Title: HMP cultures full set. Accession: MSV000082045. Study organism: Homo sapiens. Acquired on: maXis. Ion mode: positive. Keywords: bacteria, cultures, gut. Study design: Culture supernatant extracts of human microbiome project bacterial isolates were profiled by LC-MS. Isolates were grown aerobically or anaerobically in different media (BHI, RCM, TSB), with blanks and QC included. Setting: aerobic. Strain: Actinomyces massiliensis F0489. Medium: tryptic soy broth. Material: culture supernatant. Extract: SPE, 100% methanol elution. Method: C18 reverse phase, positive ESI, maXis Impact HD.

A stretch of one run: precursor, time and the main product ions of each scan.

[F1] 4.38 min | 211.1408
83.054 7
86.089 42
98.053 14
114.082 6
138.120 5
139.016 8
139.129 8
154.069 9
192.068 5
211.140 100

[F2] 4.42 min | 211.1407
86.089 20
114.087 3
129.979 3
138.136 4
169.053 4
178.981 3
182.919 3
184.147 7
194.123 3
211.141 100

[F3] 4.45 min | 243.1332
115.951 11
120.071 14
127.034 8
128.983 8
181.016 11
189.026 8
197.134 11
220.011 11
234.961 8
243.133 100

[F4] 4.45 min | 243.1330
98.054 16
101.030 8
112.069 6
120.074 16
154.985 8
164.983 12
167.117 6
175.026 9
208.971 14
243.132 100

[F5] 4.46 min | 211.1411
86.088 6
98.051 13
124.979 10
153.071 7
154.065 10
166.042 7
166.118 12
172.949 7
183.152 6
211.141 100

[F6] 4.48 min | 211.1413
86.087 12
98.053 11
114.083 6
144.020 4
167.949 4
168.140 7
183.012 5
183.148 8
185.128 4
211.142 100

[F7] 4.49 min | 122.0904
105.031 5
105.063 100
106.068 16
122.089 18

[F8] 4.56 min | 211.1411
86.088 16
101.056 5
114.087 3
150.936 3
154.070 9
180.043 4
180.074 3
183.146 13
201.102 3
211.141 100

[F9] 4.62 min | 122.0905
105.063 100
106.064 10
122.090 25

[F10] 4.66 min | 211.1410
86.088 16
138.122 10
140.140 7
153.049 3
161.045 4
166.128 4
172.117 4
183.145 7
194.906 4
211.141 100

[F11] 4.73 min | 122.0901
79.051 4
105.063 100
106.066 5
122.089 27

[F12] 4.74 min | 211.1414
86.089 19
98.052 12
108.084 6
119.012 6
149.000 5
167.148 6
183.131 7
193.067 4
194.952 7
211.141 100

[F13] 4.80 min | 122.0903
103.044 6
105.062 100
106.067 12
122.093 21

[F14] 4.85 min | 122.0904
103.046 4
105.063 100
106.070 7
122.088 13

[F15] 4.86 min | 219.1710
123.075 16
153.935 12
167.989 17
177.013 12
187.113 14
197.003 13
201.136 15
213.000 12
213.978 12
219.170 100

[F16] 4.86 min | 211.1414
86.090 6
98.010 5
98.054 10
113.065 4
114.071 9
138.119 13
139.121 4
154.067 6
183.141 5
211.141 100

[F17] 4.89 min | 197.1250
98.054 11
124.104 5
153.061 7
153.092 5
154.072 8
155.069 5
164.044 8
176.070 6
184.025 5
197.126 100

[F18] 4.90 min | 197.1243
98.056 9
101.945 4
114.969 7
125.104 5
135.962 13
136.036 5
154.069 5
169.128 22
172.922 5
197.124 100

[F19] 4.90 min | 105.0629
77.033 11
79.045 8
81.020 5
103.047 18
105.065 100

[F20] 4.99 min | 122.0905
79.046 9
105.063 100
106.067 11
122.089 35

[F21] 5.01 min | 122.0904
105.063 100
106.068 12
111.988 5
122.089 24

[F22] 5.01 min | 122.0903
105.063 100
106.066 14
122.090 32

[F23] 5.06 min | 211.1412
84.954 7
86.089 7
98.053 16
114.085 13
149.939 7
153.058 10
154.069 12
174.037 7
198.972 9
211.141 100

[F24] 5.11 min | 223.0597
98.979 72
106.070 100
132.962 72
147.087 100
169.036 66
172.990 50
206.079 50

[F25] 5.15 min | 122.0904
79.046 13
95.037 8
105.063 100
106.066 10
122.087 14

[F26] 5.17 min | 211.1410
86.087 7
98.053 14
112.023 11
131.925 10
138.123 8
164.094 7
166.062 8
166.089 8
183.142 7
211.142 100

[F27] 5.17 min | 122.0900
79.047 20
103.054 7
105.062 100
122.092 38

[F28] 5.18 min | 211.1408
83.079 5
84.953 5
86.087 14
154.053 7
155.114 8
155.149 12
166.118 6
187.012 5
188.021 5
211.140 100

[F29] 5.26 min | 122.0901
105.063 100
106.067 12
122.088 16

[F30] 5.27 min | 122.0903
79.045 11
97.018 6
103.045 8
105.062 100
106.066 8
122.089 12

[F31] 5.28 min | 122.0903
79.045 7
105.061 100
106.065 11
122.091 18

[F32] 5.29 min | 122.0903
79.045 7
105.064 100
106.063 15
122.088 38

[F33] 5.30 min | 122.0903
79.045 15
80.051 6
103.045 15
105.062 100
106.064 9
122.091 25

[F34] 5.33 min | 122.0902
98.994 6
105.063 100
106.066 28
109.884 4
122.090 34

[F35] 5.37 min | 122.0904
79.046 5
103.070 5
105.063 100
106.067 15
122.090 24

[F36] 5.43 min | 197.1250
98.048 4
133.962 4
137.091 6
142.118 6
154.069 4
169.128 8
171.981 7
184.076 12
185.987 4
197.125 100

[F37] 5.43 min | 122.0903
79.048 6
105.063 100
106.066 5
107.012 5
122.090 37

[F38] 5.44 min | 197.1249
98.053 8
100.068 12
114.056 11
115.960 5
125.105 6
141.131 6
155.077 10
169.154 9
170.986 8
197.124 100

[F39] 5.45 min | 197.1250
84.072 10
124.104 15
136.958 5
145.918 9
154.070 13
154.121 8
158.963 9
169.130 14
175.072 9
197.124 100

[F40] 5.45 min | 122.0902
79.045 14
98.996 5
105.063 100
106.066 11

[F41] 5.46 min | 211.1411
80.942 6
86.085 12
86.959 3
114.085 8
138.115 3
150.992 3
169.912 5
171.108 5
181.061 4
211.141 100

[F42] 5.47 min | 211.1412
86.090 12
98.054 6
138.129 6
154.071 9
169.989 5
180.075 6
183.144 8
189.079 5
202.065 5
211.141 100

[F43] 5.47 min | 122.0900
103.046 15
105.062 100
106.068 12
106.910 6
122.091 8

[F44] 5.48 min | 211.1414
86.087 12
98.049 5
137.067 5
138.118 5
154.071 3
155.073 3
155.151 3
176.965 3
183.137 4
211.142 100

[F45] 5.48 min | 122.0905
105.064 100
106.069 10
122.090 25

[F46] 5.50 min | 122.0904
105.062 100
106.063 15
122.090 38

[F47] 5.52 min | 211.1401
84.037 3
86.089 15
98.043 5
138.121 6
139.127 3
154.062 4
183.149 12
184.089 4
192.099 2
211.140 100

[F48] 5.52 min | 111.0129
86.995 36
87.994 11
88.995 21
96.000 28
97.002 100
97.126 12
97.998 15
100.006 10
106.007 60
107.006 14

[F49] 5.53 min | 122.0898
105.063 100
106.066 16
122.088 26

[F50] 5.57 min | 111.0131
86.995 26
87.996 35
88.019 8
96.001 8
97.002 100
97.995 8
99.004 14
99.942 8
106.007 49
109.009 13

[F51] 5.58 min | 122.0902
103.047 6
105.028 4
105.063 100
106.070 5
122.090 20

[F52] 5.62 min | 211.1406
86.089 18
86.103 6
87.092 7
98.052 11
127.081 5
154.069 6
155.151 8
183.143 6
187.068 5
211.139 100

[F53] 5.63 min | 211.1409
86.091 21
98.052 17
113.063 9
141.022 10
151.030 7
168.117 11
170.943 7
181.137 9
183.142 8
211.143 100

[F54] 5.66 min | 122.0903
77.030 7
79.043 12
89.928 4
97.020 6
103.042 9
105.062 100
122.091 43

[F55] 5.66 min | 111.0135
86.997 64
87.997 91
92.896 17
96.000 55
97.001 100
97.019 20
99.007 15
106.006 84
107.007 27
109.016 28

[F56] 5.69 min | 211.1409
86.091 12
112.027 11
114.085 8
138.126 7
156.152 6
165.153 10
183.148 17
206.024 7
209.118 6
211.142 100

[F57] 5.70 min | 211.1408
84.950 4
86.090 19
98.051 9
114.082 5
119.081 5
149.054 5
154.068 13
183.143 8
185.161 5
211.141 100

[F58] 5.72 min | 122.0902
103.046 5
105.062 100
106.069 13
122.092 17

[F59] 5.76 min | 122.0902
88.022 5
105.062 100
106.068 13
122.092 23

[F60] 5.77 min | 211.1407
85.092 5
86.085 11
123.077 5
138.121 5
154.070 9
156.069 5
175.098 5
183.146 8
194.113 5
211.143 100

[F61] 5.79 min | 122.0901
105.062 100
106.066 14
118.132 5
122.089 16

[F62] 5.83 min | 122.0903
97.023 5
105.063 100
106.065 10
122.090 39

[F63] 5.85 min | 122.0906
79.047 9
103.046 12
105.063 100
106.062 10
122.090 13

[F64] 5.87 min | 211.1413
86.091 12
96.077 5
98.052 7
136.075 5
137.065 3
153.060 3
155.146 5
183.145 10
184.154 4
211.140 100

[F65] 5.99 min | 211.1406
80.943 5
86.089 14
98.049 3
148.970 4
155.149 7
166.115 6
168.073 3
169.074 3
189.083 4
211.141 100

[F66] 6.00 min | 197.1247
96.042 11
98.051 10
142.942 8
152.137 5
164.133 4
170.134 12
174.965 6
193.001 7
197.125 100

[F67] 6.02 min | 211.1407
86.087 17
102.961 5
105.066 3
114.082 5
138.121 4
183.146 4
192.097 3
211.142 100

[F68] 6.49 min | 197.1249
100.067 12
138.092 9
150.956 5
153.062 8
154.070 13
169.129 11
190.979 10
192.908 17
192.983 12
197.124 100

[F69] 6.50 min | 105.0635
103.047 10
105.064 100

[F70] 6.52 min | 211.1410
84.948 7
86.085 9
87.090 9
153.089 9
155.079 6
155.144 6
166.117 4
183.146 10
183.831 4
211.142 100

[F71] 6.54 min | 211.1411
98.054 8
114.090 4
152.114 4
154.070 4
155.071 5
168.074 4
168.136 5
180.103 5
183.144 14
211.141 100

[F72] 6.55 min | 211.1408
86.090 12
98.054 5
111.107 6
136.027 4
136.117 6
183.146 4
188.938 5
194.112 4
211.141 100

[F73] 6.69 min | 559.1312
147.860 2
174.996 2
182.992 2
225.035 2
268.003 2
299.071 2
357.054 2
373.092 2
497.394 2
559.130 100

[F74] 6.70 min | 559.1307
223.063 1
225.046 2
226.037 1
227.040 2
301.061 2
357.064 3
358.067 1
373.101 4
375.090 1
559.130 100

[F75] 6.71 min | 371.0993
91.049 53
92.056 21
169.028 20
266.995 65
268.976 41
278.977 18
285.010 100
299.062 31
355.074 86
356.065 44

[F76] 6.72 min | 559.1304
224.065 2
225.044 2
299.062 2
300.061 2
301.058 3
355.072 3
356.066 2
357.066 2
373.105 3
559.131 100

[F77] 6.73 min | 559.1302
119.007 2
223.062 3
225.042 5
248.821 2
284.818 2
301.060 4
356.064 4
357.055 4
521.702 2
559.131 100

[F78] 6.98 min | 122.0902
79.048 4
105.063 100
106.066 10
122.092 11

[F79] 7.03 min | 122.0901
103.052 8
105.063 100
106.064 15
122.090 25

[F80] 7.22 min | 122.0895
105.062 100
106.064 11
122.091 31

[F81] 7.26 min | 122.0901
79.045 12
105.063 100
106.068 5
122.089 35

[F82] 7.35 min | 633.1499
227.042 2
283.052 3
299.059 3
357.063 5
357.098 3
372.097 4
373.096 3
374.086 2
431.087 3
633.149 100

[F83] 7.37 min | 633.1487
223.060 3
225.044 2
227.046 2
299.058 2
301.060 2
357.066 2
371.099 3
372.100 2
373.104 3
633.148 100

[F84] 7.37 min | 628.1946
223.060 39
225.042 69
285.006 41
297.079 39
299.061 81
355.067 84
356.069 28
371.098 100
372.096 38
373.096 30

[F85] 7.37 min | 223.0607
126.945 30
146.912 29
151.021 32
164.964 35
177.981 32
191.014 43
192.998 88
207.028 100
209.008 91
223.062 88

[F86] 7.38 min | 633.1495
223.059 2
225.040 2
299.080 1
301.062 2
356.073 2
357.071 2
371.101 2
372.094 3
373.095 2
633.149 100

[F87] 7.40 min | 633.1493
162.903 7
168.033 5
209.008 4
225.024 6
244.838 4
359.283 6
373.087 8
478.912 4
631.429 4
633.150 100

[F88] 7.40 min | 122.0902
105.063 100
122.091 40

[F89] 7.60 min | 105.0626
79.043 16
96.046 11
103.045 9
105.063 100

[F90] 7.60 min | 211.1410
86.086 17
87.092 16
114.089 12
126.084 10
154.072 8
155.133 9
183.145 5
211.140 100

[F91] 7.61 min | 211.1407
79.045 7
81.060 9
86.090 9
98.054 9
114.086 11
154.067 13
183.150 13
195.091 7
211.140 100

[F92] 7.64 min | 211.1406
86.088 14
136.078 5
155.159 7
183.144 10
194.114 5
211.141 100

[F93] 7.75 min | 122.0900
100.994 4
103.044 9
105.064 100
106.065 11
122.090 21

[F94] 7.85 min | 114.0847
109.517 13
109.955 10
111.507 14
114.083 100

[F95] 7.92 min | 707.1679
225.044 2
225.057 2
299.072 4
300.064 2
371.100 4
372.101 2
373.092 5
447.122 2
593.543 3
707.166 100

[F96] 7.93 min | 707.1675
225.045 2
225.063 2
227.039 2
355.068 3
357.071 3
359.020 2
371.101 4
373.095 3
447.123 3
707.166 100

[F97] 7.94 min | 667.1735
149.041 64
167.049 44
225.037 39
239.091 66
299.063 35
355.067 77
359.026 89
360.024 70
429.088 100
430.093 36

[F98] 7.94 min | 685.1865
223.063 65
225.041 72
266.993 55
285.008 95
299.061 91
355.065 45
359.028 50
371.101 100
429.087 79
445.120 44

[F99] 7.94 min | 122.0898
98.000 6
103.028 4
105.042 9
105.062 100
106.069 5
117.951 4
122.091 28

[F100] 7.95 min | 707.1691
223.058 3
268.996 3
300.063 3
301.055 3
356.059 4
357.064 4
371.095 5
373.101 4
447.113 3
707.167 100
